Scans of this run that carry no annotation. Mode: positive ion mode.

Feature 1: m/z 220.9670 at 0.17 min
62.9820 (26), 62.9865 (19), 161.0932 (13), 162.0037 (13), 162.9293 (19), 220.9636 (31), 220.9699 (100)

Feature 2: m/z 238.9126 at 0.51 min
59.0514 (32), 89.0630 (65), 133.0814 (100), 177.1103 (65), 194.9223 (100), 197.0902 (65), 197.1279 (65)

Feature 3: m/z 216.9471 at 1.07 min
98.9709 (15), 98.9779 (15), 158.0090 (100), 158.0144 (50), 173.0808 (10), 216.9472 (25)

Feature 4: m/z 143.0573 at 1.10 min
59.0653 (49), 82.9974 (76), 83.0065 (49), 84.0835 (100), 101.0069 (76), 101.0111 (100), 101.1035 (76), 101.1077 (76), 101.1120 (100)

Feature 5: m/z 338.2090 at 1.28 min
59.0610 (31), 59.0654 (44), 59.0730 (13), 60.0642 (13), 280.1622 (19), 296.1970 (13), 321.1921 (19), 338.2101 (100)

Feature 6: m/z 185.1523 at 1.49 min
55.0249 (50), 83.9994 (100), 84.0784 (100), 84.0849 (100), 144.0373 (100), 185.1527 (100)

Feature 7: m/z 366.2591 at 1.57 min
88.1118 (100), 88.1145 (67), 88.1224 (22), 349.3001 (11), 366.2557 (45), 366.2611 (55)

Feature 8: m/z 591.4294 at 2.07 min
133.0860 (4), 423.8404 (4), 441.9566 (4), 446.3666 (4), 447.2775 (4), 462.8533 (4), 485.8320 (4), 497.4198 (4), 506.7782 (4), 509.1825 (4), 520.8117 (4), 589.6298 (4), 591.4290 (100), 591.4359 (61)

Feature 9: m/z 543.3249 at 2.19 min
484.2542 (8), 521.3500 (8), 543.3203 (100), 543.3269 (60)

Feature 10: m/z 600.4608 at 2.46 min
177.1134 (9), 538.2139 (28), 538.2336 (28), 600.4576 (100)

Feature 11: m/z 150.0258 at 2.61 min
65.0404 (2), 65.0449 (4), 66.0412 (2), 66.0538 (2), 93.0329 (2), 94.0399 (4), 105.9594 (2), 108.0831 (2), 120.9245 (2), 121.0286 (2), 121.0379 (2), 122.0301 (11), 150.0229 (89), 150.0264 (100)

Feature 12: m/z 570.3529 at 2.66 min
496.3301 (9), 570.3511 (100)

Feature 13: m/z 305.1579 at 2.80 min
84.0860 (5), 200.1661 (9), 222.9672 (9), 305.1534 (100)

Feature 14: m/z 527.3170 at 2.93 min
104.1062 (13), 510.2961 (13), 510.3025 (20), 510.3152 (60), 510.3216 (40), 510.4110 (20), 527.3132 (93), 527.3197 (100)

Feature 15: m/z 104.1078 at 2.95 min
58.0717 (5), 60.0467 (5), 60.0873 (10), 61.0472 (5), 61.0715 (5), 62.0503 (5), 62.0626 (5), 104.1046 (60), 104.1075 (65), 104.1104 (100)

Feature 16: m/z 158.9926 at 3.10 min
54.9924 (4), 58.0653 (8), 98.9726 (54), 98.9768 (100), 98.9796 (75), 99.9787 (4), 158.9965 (29)

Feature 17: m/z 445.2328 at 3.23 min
59.0589 (7), 59.0632 (15), 341.0277 (11), 429.0929 (7), 445.2276 (85), 445.2336 (100)

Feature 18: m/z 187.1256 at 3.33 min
69.0742 (4), 83.0900 (9), 88.0230 (13), 105.0261 (4), 105.0478 (4), 123.0826 (4), 145.0938 (9), 187.1265 (100)

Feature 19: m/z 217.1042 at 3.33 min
59.0631 (5), 98.9737 (15), 155.0693 (10), 158.0108 (50), 158.0143 (80), 158.0179 (35), 175.9814 (10), 217.1074 (100)

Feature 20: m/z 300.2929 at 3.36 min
133.0846 (10), 177.1063 (10), 283.1597 (20), 283.1668 (65), 283.1740 (100), 283.1787 (60), 283.1835 (35), 283.1882 (20), 300.2916 (15)

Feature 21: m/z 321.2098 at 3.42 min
59.0632 (8), 321.2099 (100)

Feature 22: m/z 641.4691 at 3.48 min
59.0662 (17), 565.3940 (17), 583.3910 (17), 583.3978 (40), 583.4081 (63), 583.4183 (40), 583.4354 (17), 641.4657 (100), 641.4728 (99)

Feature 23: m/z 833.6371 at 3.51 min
205.1402 (3), 727.7443 (5), 816.6271 (5), 833.6321 (83), 833.6444 (100)

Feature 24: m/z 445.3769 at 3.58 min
59.0621 (100), 59.0697 (33), 340.9907 (33), 429.0775 (33), 429.0863 (51), 445.3789 (67)

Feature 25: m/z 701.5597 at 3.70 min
133.0863 (8), 701.5601 (100)

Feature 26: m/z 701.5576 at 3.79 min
121.0643 (5), 684.3724 (10), 701.5478 (79), 701.5553 (100), 701.5665 (85)

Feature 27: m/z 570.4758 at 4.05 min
177.1103 (24), 517.4547 (37), 535.4722 (37), 553.4290 (37), 553.4788 (24), 570.4766 (100)

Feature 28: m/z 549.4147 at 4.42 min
99.1145 (4), 489.2577 (8), 491.3976 (8), 540.8931 (13), 540.8997 (21), 540.9260 (13), 541.3993 (17), 549.4141 (100)

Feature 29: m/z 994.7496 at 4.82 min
520.2082 (4), 557.3500 (4), 888.8456 (4), 889.0057 (4), 890.7885 (4), 901.9517 (4), 932.8870 (4), 948.7482 (7), 994.7397 (97), 994.7531 (100)

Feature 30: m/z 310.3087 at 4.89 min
57.0768 (4), 175.1392 (9), 275.2625 (9), 293.1967 (9), 293.2838 (18), 310.3065 (83), 310.3115 (100)

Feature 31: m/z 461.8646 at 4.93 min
341.0193 (19), 429.0746 (19), 429.0863 (31), 429.0951 (50), 445.0987 (19), 445.1076 (44), 445.1166 (82), 445.1225 (100), 445.1345 (69), 453.3397 (12), 453.3578 (37), 461.8628 (82)

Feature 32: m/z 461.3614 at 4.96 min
59.0697 (5), 318.1964 (17), 445.1173 (11), 452.8383 (28), 452.8473 (55), 452.8563 (28), 452.8623 (17), 453.3525 (11), 461.3596 (95), 461.3657 (100)

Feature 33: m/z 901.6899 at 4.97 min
733.7727 (8), 781.9824 (8), 797.9859 (8), 806.0043 (8), 809.0678 (8), 813.9500 (8), 816.6449 (16), 825.2230 (8), 830.7358 (8), 901.6829 (66), 901.6914 (100)

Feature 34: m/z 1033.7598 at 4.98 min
689.8988 (3), 724.0639 (3), 1030.5247 (9), 1033.7520 (100), 1033.7656 (68)

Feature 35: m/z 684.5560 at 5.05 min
667.5314 (10), 684.5510 (100), 684.5621 (90)

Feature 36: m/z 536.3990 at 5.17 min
281.0407 (50), 281.0502 (100), 281.0573 (100), 503.0963 (50), 503.1058 (62), 503.1121 (62), 519.1308 (87)

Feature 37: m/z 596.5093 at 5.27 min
139.1504 (4), 561.5017 (8), 579.4576 (12), 579.4746 (12), 579.4984 (16), 596.5015 (100), 596.5084 (68)

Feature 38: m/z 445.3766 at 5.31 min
59.0621 (76), 341.0167 (49), 429.0775 (49), 429.0833 (100), 429.0921 (76), 445.3759 (100)

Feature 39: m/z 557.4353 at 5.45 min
175.0942 (4), 411.8692 (4), 422.3174 (4), 423.8373 (4), 548.8806 (9), 557.4273 (100), 557.4373 (46)

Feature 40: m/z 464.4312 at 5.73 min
74.0966 (14), 74.1014 (14), 195.1210 (14), 447.1131 (43), 447.1251 (33), 447.3820 (24), 447.3880 (29), 447.4030 (100), 447.4119 (57), 464.4292 (62), 464.4352 (57)

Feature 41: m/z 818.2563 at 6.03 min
96.1077 (5), 818.2551 (100), 818.2672 (55)

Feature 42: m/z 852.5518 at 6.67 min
184.0700 (5), 852.5397 (62), 852.5562 (100), 852.5645 (55)

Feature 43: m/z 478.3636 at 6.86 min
59.0599 (7), 88.1106 (64), 88.1146 (100), 88.1173 (64), 478.3589 (29), 478.3651 (50)

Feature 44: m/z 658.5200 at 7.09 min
133.0827 (6), 497.3665 (18), 497.3728 (29), 497.3791 (47), 497.3854 (23), 497.3917 (41), 641.4707 (18), 658.5157 (100)

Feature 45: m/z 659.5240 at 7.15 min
100.1226 (8), 497.3752 (16), 498.3683 (33), 498.3777 (41), 498.3998 (33), 642.4865 (25), 659.5195 (75), 659.5267 (100)

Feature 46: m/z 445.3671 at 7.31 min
59.0621 (12), 59.0697 (9), 427.3558 (12), 428.3670 (15), 429.0867 (12), 445.3643 (100), 445.3733 (31)

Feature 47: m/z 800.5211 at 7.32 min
392.2801 (5), 778.5242 (9), 800.5174 (77), 800.5254 (100)

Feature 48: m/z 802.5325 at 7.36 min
184.0742 (5), 722.5598 (9), 778.5052 (9), 802.5262 (100), 802.5382 (81)

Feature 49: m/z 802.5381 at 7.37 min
59.0642 (4), 802.5291 (100), 802.5411 (56)

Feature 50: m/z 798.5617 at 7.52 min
184.0723 (14), 798.5608 (81), 798.5688 (100)

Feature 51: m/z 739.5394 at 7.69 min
184.0704 (7), 680.4834 (14), 739.5325 (93), 739.5440 (100)

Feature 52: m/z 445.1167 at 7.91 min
59.0610 (76), 59.0654 (76), 59.0719 (76), 341.0095 (100), 428.3938 (76), 429.0842 (76), 445.1144 (100)

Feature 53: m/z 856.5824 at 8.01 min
572.5499 (6), 673.9635 (6), 784.5238 (6), 794.8229 (6), 795.6237 (6), 796.5885 (6), 812.5104 (12), 812.8488 (6), 826.6999 (12), 856.5841 (100)

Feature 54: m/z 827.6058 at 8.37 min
768.5668 (14), 769.5189 (22), 769.5424 (100), 769.5541 (78), 769.5620 (57), 769.5776 (43), 827.5942 (86), 827.6064 (93), 827.6146 (93)

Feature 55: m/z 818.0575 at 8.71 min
806.5411 (65), 806.5571 (80), 806.5652 (75), 806.5732 (60), 806.5812 (60), 807.5566 (85), 807.5687 (51), 807.6008 (44), 818.0538 (75), 818.0659 (100)

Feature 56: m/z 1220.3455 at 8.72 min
806.5571 (23), 828.5211 (23), 828.5414 (47), 828.5577 (35), 828.5699 (58), 829.5707 (23), 1220.3389 (100), 1220.3586 (89)

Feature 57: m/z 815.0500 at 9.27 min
808.5420 (13), 808.5701 (52), 808.5862 (60), 808.6022 (35), 808.6143 (17), 815.0392 (100), 815.0513 (97), 815.0594 (61)

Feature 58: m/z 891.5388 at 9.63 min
759.5530 (38), 759.5686 (44), 759.5842 (44), 759.5998 (27), 891.5284 (100), 891.5411 (94)

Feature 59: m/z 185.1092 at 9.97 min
84.0824 (64), 100.1116 (100), 108.0789 (64), 125.0264 (64), 126.0887 (64), 144.0510 (64), 170.1087 (32)

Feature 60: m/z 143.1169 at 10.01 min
59.0646 (7), 83.0004 (14), 84.0826 (7), 101.0072 (7), 101.0697 (7), 101.1038 (17), 101.1081 (21), 101.9509 (7), 102.0893 (10), 143.1184 (100)

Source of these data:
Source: Homo sapiens
Preparation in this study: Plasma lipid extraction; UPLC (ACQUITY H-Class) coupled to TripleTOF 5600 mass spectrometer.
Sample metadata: material: plasma; clinical group: cervical intraepithelial neoplasia grade 1
Dataset: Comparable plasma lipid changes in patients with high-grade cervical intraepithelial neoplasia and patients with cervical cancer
